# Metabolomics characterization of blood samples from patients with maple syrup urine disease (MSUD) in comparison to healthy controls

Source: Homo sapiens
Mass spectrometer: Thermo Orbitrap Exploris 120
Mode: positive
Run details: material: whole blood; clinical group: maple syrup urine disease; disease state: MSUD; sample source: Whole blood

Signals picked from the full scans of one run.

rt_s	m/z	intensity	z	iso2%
99	241.2036	5.9e5	-	-
99	612.2049	4.7e5	-	-
99	386.1363	4.4e5	-	-
99	449.2000	4.4e5	-	-
99	283.7174	3.8e5	-	-
99	274.1762	1.7e6	-	-
99	494.2168	1.6e6	1	-
99	453.3436	1.5e6	-	-
99	420.1797	1.4e6	-	-
99	436.2109	1.4e6	-	-
99	840.2916	1.1e6	-	-
99	480.2010	1.0e6	-	-
99	478.1854	1.0e6	-	-
99	261.1446	8.8e5	-	-
99	192.0689	8.8e5	-	-
99	279.1703	7.8e5	-	-
99	475.3255	7.4e5	-	-
99	930.0117	6.1e5	-	-
99	231.1704	6.0e5	-	-
99	932.9985	5.6e5	-	-
99	412.2095	5.5e5	-	-
99	347.1238	5.4e5	-	-
99	408.1788	5.3e5	-	-
99	392.1363	5.0e5	-	-
99	566.2381	4.4e5	-	-
99	318.1813	4.4e5	-	-
99	460.1745	4.0e5	-	-
99	316.2118	4.0e5	-	-
99	552.2228	3.9e5	-	-
99	450.2076	3.4e5	-	-
99	501.2014	1.7e6	1	-
99	534.2119	1.5e6	-	-
99	245.1860	1.5e6	-	-
99	550.2432	1.4e6	1	-
99	432.1798	1.3e6	-	-
99	260.1857	1.3e6	-	-
99	506.2167	1.3e6	-	-
99	548.2275	1.2e6	1	-
99	429.2024	1.2e6	2	-
99	904.8515	1.1e6	-	-
99	130.1592	1.1e6	-	-
99	490.2218	1.0e6	-	-
99	904.7742	9.8e5	-	-
99	340.2594	9.0e5	-	-
99	840.4346	8.6e5	-	-
99	227.1754	8.6e5	-	-
99	265.1184	8.4e5	-	-
99	230.1751	8.2e5	-	-
99	428.1763	8.0e5	2	-
99	905.0822	7.8e5	-	-
99	592.2539	7.4e5	-	-
99	492.2011	7.3e5	-	-
99	530.2168	7.2e5	-	-
99	566.4278	7.0e5	-	-
99	444.1799	6.8e5	-	-
99	904.6968	6.8e5	-	-
99	840.5058	6.7e5	-	-
99	378.1387	5.8e5	-	-
99	590.2383	5.8e5	-	-
99	349.0543	5.5e5	-	-
99	576.2591	5.3e5	-	-
99	174.0550	5.2e5	-	-
99	471.1543	5.1e5	-	-
99	564.2225	5.1e5	-	-
99	171.1380	5.1e5	-	-
99	114.0916	5.0e5	-	-
99	404.1666	4.8e5	-	-
99	416.3160	4.6e5	-	-
99	263.1390	4.6e5	-	-
99	444.6651	4.5e5	-	-
99	450.1899	4.5e5	-	-
99	474.1906	4.4e5	-	-
99	243.1339	4.3e5	-	-
99	158.9614	4.3e5	-	-
99	246.1700	4.3e5	-	-
99	476.1697	4.2e5	-	-
99	478.2215	4.1e5	-	-
99	450.2266	4.1e5	-	-
99	141.0911	3.9e5	-	-
99	197.1284	3.7e5	-	-
99	406.1643	3.5e5	-	-
99	904.9285	1.5e6	-	-
99	218.1209	1.4e6	-	-
99	905.0056	1.1e6	-	-
99	408.1587	9.5e5	-	-
99	102.0341	8.7e5	-	-
99	840.2185	7.5e5	-	-
99	574.2434	7.2e5	-	-
99	905.1584	7.0e5	-	-
99	516.2012	6.5e5	-	-
99	534.2483	6.4e5	-	-
99	926.1365	5.6e5	-	-
99	198.0761	5.5e5	-	-
99	570.2480	4.4e5	-	-
99	105.0338	4.4e5	-	-
99	299.1965	4.0e5	-	-
99	288.1918	3.8e5	-	-
99	100.0114	3.6e5	-	-
99	522.2118	2.7e5	-	-
100	570.3405	9.9e5	-	-
